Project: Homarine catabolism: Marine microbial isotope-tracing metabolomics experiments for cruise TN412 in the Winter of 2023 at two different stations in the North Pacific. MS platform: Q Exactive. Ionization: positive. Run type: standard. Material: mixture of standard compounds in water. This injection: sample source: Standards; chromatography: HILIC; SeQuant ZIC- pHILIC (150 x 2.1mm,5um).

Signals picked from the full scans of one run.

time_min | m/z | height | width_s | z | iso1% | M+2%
7.32 | 109.076 | 7.6e4 | 5 | - | - | -
7.32 | 155.093 | 7.4e4 | 6 | - | - | -
7.32 | 166.046 | 7.0e4 | 6 | - | - | -
7.32 | 220.119 | 6.9e4 | 4 | - | - | -
7.32 | 108.056 | 6.8e4 | 9 | - | - | -
7.32 | 95.044 | 6.5e4 | 6 | - | - | -
7.32 | 115.087 | 6.3e4 | 9 | - | - | -
7.32 | 366.176 | 6.2e4 | 22 | - | - | -
7.32 | 101.060 | 6.2e4 | 23 | - | - | -
7.32 | 165.068 | 6.1e4 | 9 | - | - | -
7.32 | 195.088 | 6.0e4 | 23 | - | - | -
7.32 | 176.093 | 6.0e4 | 6 | - | - | -
7.32 | 236.113 | 5.7e4 | 6 | - | - | -
7.32 | 139.087 | 5.7e4 | 6 | - | - | -
7.32 | 105.045 | 5.3e4 | 13 | - | - | -
7.32 | 100.051 | 5.3e4 | 6 | - | - | -
7.32 | 100.025 | 5.2e4 | 7 | - | - | -
7.32 | 82.538 | 5.2e4 | 9 | - | - | -
7.32 | 84.081 | 5.2e4 | 8 | - | - | -
7.32 | 248.088 | 5.0e4 | 11 | - | - | -
7.32 | 135.067 | 4.9e4 | 6 | - | - | -
7.32 | 225.072 | 4.6e4 | 20 | - | - | -
7.32 | 141.114 | 4.0e4 | 15 | - | - | -
7.32 | 202.108 | 3.9e4 | 17 | - | - | -
7.32 | 168.069 | 3.8e4 | 20 | - | - | -
7.32 | 249.022 | 3.7e4 | 20 | - | - | -
7.32 | 132.066 | 3.7e4 | 21 | - | - | -
7.32 | 202.155 | 3.5e4 | 8 | - | - | -
7.32 | 103.051 | 3.2e4 | 6 | - | - | -
7.32 | 103.040 | 2.5e4 | 11 | - | - | -
7.37 | 358.091 | 7.0e4 | 51 | - | - | -
7.37 | 94.546 | 4.1e4 | 14 | - | - | -
7.37 | 112.175 | 3.5e4 | 8 | - | - | -
7.39 | 167.037 | 1.4e5 | 16 | - | - | -
7.39 | 66.035 | 2.8e4 | 15 | - | - | -
7.40 | 325.114 | 9.5e4 | 17 | - | - | -
7.40 | 100.040 | 5.2e4 | 38 | - | - | -
7.40 | 126.092 | 4.6e4 | 25 | - | - | -
7.42 | 388.208 | 1.2e5 | 34 | - | - | -
7.42 | 383.218 | 6.7e4 | 7 | - | - | -
7.43 | 195.123 | 5.5e4 | 16 | - | - | -
7.43 | 318.155 | 3.9e4 | 15 | - | - | -
7.45 | 251.985 | 5.6e4 | 32 | - | - | -
7.46 | 168.099 | 9.5e4 | 12 | - | - | -
7.46 | 127.445 | 9.2e4 | 12 | - | - | -
7.48 | 435.106 | 1.7e5 | 15 | - | - | -
7.48 | 330.059 | 1.2e5 | 11 | - | - | -
7.48 | 125.108 | 9.3e4 | 86 | - | - | -
7.48 | 126.997 | 7.2e4 | 8 | - | - | -
7.48 | 227.154 | 4.6e4 | 22 | - | - | -
7.49 | 339.130 | 1.7e5 | 30 | - | - | -
7.49 | 274.274 | 8.9e4 | 7 | - | - | -
7.49 | 290.269 | 6.7e4 | 22 | - | - | -
7.51 | 141.001 | 1.4e5 | 186 | - | - | -
7.51 | 572.159 | 1.3e5 | 8 | - | - | -
7.51 | 365.205 | 1.1e5 | 16 | - | - | -
7.51 | 315.195 | 6.9e4 | 9 | - | - | -
7.51 | 201.091 | 5.6e4 | 10 | - | - | -
7.52 | 68.025 | 8.8e4 | 8 | - | - | -
7.52 | 247.072 | 7.9e4 | 16 | - | - | -
7.52 | 257.153 | 6.1e4 | 16 | - | - | -
7.52 | 288.131 | 4.5e4 | 10 | - | - | -
7.54 | 185.063 | 2.3e5 | 13 | - | - | -
7.54 | 422.111 | 2.1e5 | 16 | - | - | -
7.54 | 287.164 | 1.6e5 | 11 | - | - | -
7.54 | 90.092 | 1.4e5 | 141 | - | - | -
7.54 | 126.701 | 1.2e5 | 10 | - | - | -
7.54 | 126.998 | 7.7e4 | 10 | - | - | -
7.55 | 245.117 | 2.0e5 | 14 | - | - | -
7.55 | 405.076 | 1.1e5 | 10 | - | - | -
7.55 | 127.446 | 1.1e5 | 8 | - | - | -
7.55 | 127.148 | 1.1e5 | 8 | - | - | -
7.55 | 220.133 | 7.5e4 | 24 | - | - | -
7.55 | 107.071 | 4.9e4 | 22 | - | - | -
7.57 | 230.248 | 4.4e4 | 19 | - | - | -
7.58 | 60.057 | 3.2e4 | 9 | - | - | -
7.60 | 392.288 | 5.4e4 | 10 | - | - | -
7.60 | 198.185 | 3.5e4 | 15 | - | - | -
7.62 | 88.113 | 6.5e4 | 92 | - | - | -
7.62 | 154.086 | 3.6e4 | 8 | - | - | -
7.62 | 108.081 | 3.2e4 | 5 | - | - | -
7.62 | 95.019 | 3.0e4 | 12 | - | - | -
7.63 | 141.000 | 1.3e5 | 8 | - | - | -
7.63 | 352.197 | 8.8e4 | 42 | - | - | -
7.63 | 366.176 | 6.8e4 | 13 | - | - | -
7.63 | 284.295 | 6.4e4 | 13 | - | - | -
7.65 | 178.123 | 7.8e4 | 7 | - | - | -
7.65 | 343.100 | 6.0e4 | 8 | - | - | -
7.65 | 207.088 | 4.9e4 | 5 | - | - | -
7.65 | 195.123 | 4.7e4 | 10 | - | - | -
7.66 | 84.056 | 2.3e5 | 6 | - | - | -
7.66 | 117.066 | 2.3e5 | 4 | - | - | -
7.66 | 136.087 | 2.2e5 | 4 | - | - | -
7.66 | 85.077 | 2.1e5 | 6 | - | - | -
7.66 | 126.066 | 2.1e5 | 4 | - | - | -
7.66 | 143.082 | 2.0e5 | 5 | - | - | -
7.66 | 113.071 | 2.0e5 | 4 | - | - | -
7.66 | 89.071 | 1.7e5 | 5 | - | - | -
7.66 | 179.093 | 1.6e5 | 5 | - | - | -
7.66 | 149.082 | 1.6e5 | 4 | - | - | -
7.66 | 167.093 | 1.6e5 | 4 | - | - | -
7.66 | 87.092 | 1.4e5 | 5 | - | - | -
7.66 | 128.080 | 1.4e5 | 6 | - | - | -
7.66 | 156.077 | 1.4e5 | 6 | - | - | -
7.66 | 87.056 | 1.4e5 | 6 | - | - | -
7.66 | 122.007 | 1.3e5 | 6 | - | - | -
7.66 | 166.098 | 1.3e5 | 12 | - | - | -
7.66 | 220.119 | 1.3e5 | 3 | - | - | -
7.66 | 182.093 | 1.2e5 | 5 | - | - | -
7.66 | 165.114 | 1.2e5 | 4 | - | - | -
7.66 | 166.046 | 1.2e5 | 13 | - | - | -
7.66 | 119.090 | 1.1e5 | 41 | - | - | -
7.66 | 82.538 | 1.1e5 | 6 | - | - | -
7.66 | 166.123 | 1.1e5 | 4 | - | - | -
7.66 | 324.165 | 1.0e5 | 18 | - | - | -
7.66 | 100.051 | 1.0e5 | 3 | - | - | -
7.66 | 129.066 | 9.4e4 | 5 | - | - | -
7.66 | 111.092 | 9.2e4 | 7 | - | - | -
7.66 | 138.066 | 9.2e4 | 7 | - | - | -
7.66 | 195.088 | 8.8e4 | 4 | - | - | -
7.66 | 157.097 | 8.5e4 | 5 | - | - | -
7.66 | 94.546 | 8.5e4 | 4 | - | - | -
7.66 | 252.109 | 8.3e4 | 6 | - | - | -
7.66 | 99.092 | 8.1e4 | 5 | - | - | -
7.66 | 206.103 | 8.0e4 | 5 | - | - | -
7.66 | 108.056 | 7.5e4 | 8 | - | - | -
7.66 | 102.034 | 7.0e4 | 6 | - | - | -
7.66 | 148.087 | 6.8e4 | 4 | - | - | -
7.66 | 236.113 | 6.8e4 | 11 | - | - | -
7.66 | 186.124 | 6.3e4 | 10 | - | - | -
7.66 | 111.067 | 5.1e4 | 14 | - | - | -
7.66 | 203.092 | 4.4e4 | 12 | - | - | -
7.66 | 321.119 | 4.1e4 | 4 | - | - | -
7.66 | 88.051 | 4.0e4 | 10 | - | - | -
7.66 | 329.280 | 3.9e4 | 13 | - | - | -
7.66 | 116.071 | 3.9e4 | 6 | - | - | -
7.66 | 89.080 | 3.5e4 | 8 | - | - | -
7.68 | 329.121 | 1.6e5 | 28 | - | - | -
7.68 | 338.145 | 9.5e4 | 13 | - | - | -
7.68 | 204.994 | 4.0e4 | 7 | - | - | -
7.68 | 228.232 | 3.6e4 | 9 | - | - | -
7.68 | 160.097 | 2.9e4 | 7 | - | - | -
7.69 | 117.055 | 9.2e4 | 15 | - | - | -
7.71 | 168.985 | 8.1e4 | 40 | - | - | -
7.71 | 95.050 | 4.4e4 | 14 | - | - | -
7.72 | 103.087 | 2.0e5 | 4 | - | - | -
7.72 | 186.995 | 5.4e4 | 5 | - | - | -
7.72 | 313.144 | 4.0e4 | 7 | - | - | -
7.74 | 405.200 | 4.9e4 | 13 | - | - | -
7.74 | 126.091 | 4.1e4 | 10 | - | - | -
7.74 | 166.050 | 3.2e4 | 10 | - | - | -
7.75 | 313.996 | 3.5e4 | 6 | - | - | -
7.77 | 89.072 | 1.6e5 | 5 | - | - | -
7.77 | 122.007 | 1.2e5 | 13 | - | - | -
7.77 | 95.044 | 1.1e5 | 5 | - | - | -
7.77 | 165.067 | 1.1e5 | 12 | - | - | -
7.77 | 128.082 | 7.5e4 | 17 | - | - | -
7.77 | 144.077 | 6.1e4 | 12 | - | - | -
7.77 | 318.155 | 5.4e4 | 10 | - | - | -
7.77 | 114.128 | 3.8e4 | 12 | - | - | -
7.78 | 95.025 | 1.3e5 | 131 | - | - | -
7.78 | 93.022 | 9.9e4 | 66 | - | - | -
7.78 | 178.881 | 6.9e4 | 4 | - | - | -
7.78 | 336.326 | 5.7e4 | 16 | - | - | -
7.80 | 179.131 | 1.2e5 | 14 | - | - | -
7.80 | 112.175 | 6.5e4 | 4 | - | - | -
7.80 | 339.264 | 6.0e4 | 14 | - | - | -
7.80 | 274.274 | 6.0e4 | 17 | - | - | -
7.83 | 64.017 | 1.1e5 | 21 | - | - | -
7.83 | 210.058 | 5.2e4 | 15 | - | - | -
7.83 | 111.805 | 4.5e4 | 19 | - | - | -
7.84 | 269.035 | 1.3e5 | 75 | - | - | -
7.84 | 90.917 | 8.7e4 | 18 | - | - | -
7.84 | 178.878 | 7.2e4 | 7 | - | - | -
7.84 | 191.111 | 5.8e4 | 14 | - | - | -
7.86 | 163.981 | 2.1e5 | 15 | - | - | -
7.86 | 237.058 | 1.2e5 | 15 | - | - | -
7.87 | 148.958 | 1.0e5 | 15 | - | - | -
7.87 | 136.994 | 9.5e4 | 15 | - | - | -
7.87 | 134.007 | 8.4e4 | 6 | - | - | -
7.87 | 176.066 | 8.2e4 | 13 | - | - | -
7.87 | 343.296 | 4.8e4 | 6 | - | - | -
7.89 | 115.948 | 1.4e5 | 10 | - | - | -
7.89 | 106.948 | 6.9e4 | 15 | - | - | -
7.89 | 127.087 | 6.3e4 | 21 | - | - | -
7.90 | 100.937 | 2.3e5 | 14 | - | - | -
7.90 | 178.384 | 1.3e5 | 11 | - | - | -
7.90 | 123.067 | 1.3e5 | 10 | - | - | -
7.90 | 179.629 | 1.2e5 | 12 | - | - | -
7.90 | 112.062 | 1.0e5 | 15 | - | - | -
7.90 | 104.969 | 9.7e4 | 12 | - | - | -
7.90 | 136.022 | 8.7e4 | 39 | - | - | -
7.90 | 160.994 | 7.7e4 | 12 | - | - | -
7.90 | 124.008 | 5.8e4 | 9 | - | - | -
7.90 | 251.985 | 5.4e4 | 16 | - | - | -
7.92 | 312.041 | 1.5e5 | 74 | - | - | -
7.92 | 84.056 | 1.3e5 | 10 | - | - | -
7.92 | 61.011 | 1.0e5 | 12 | - | - | -
7.92 | 357.002 | 1.0e5 | 6 | - | - | -
7.92 | 100.040 | 9.6e4 | 11 | - | - | -
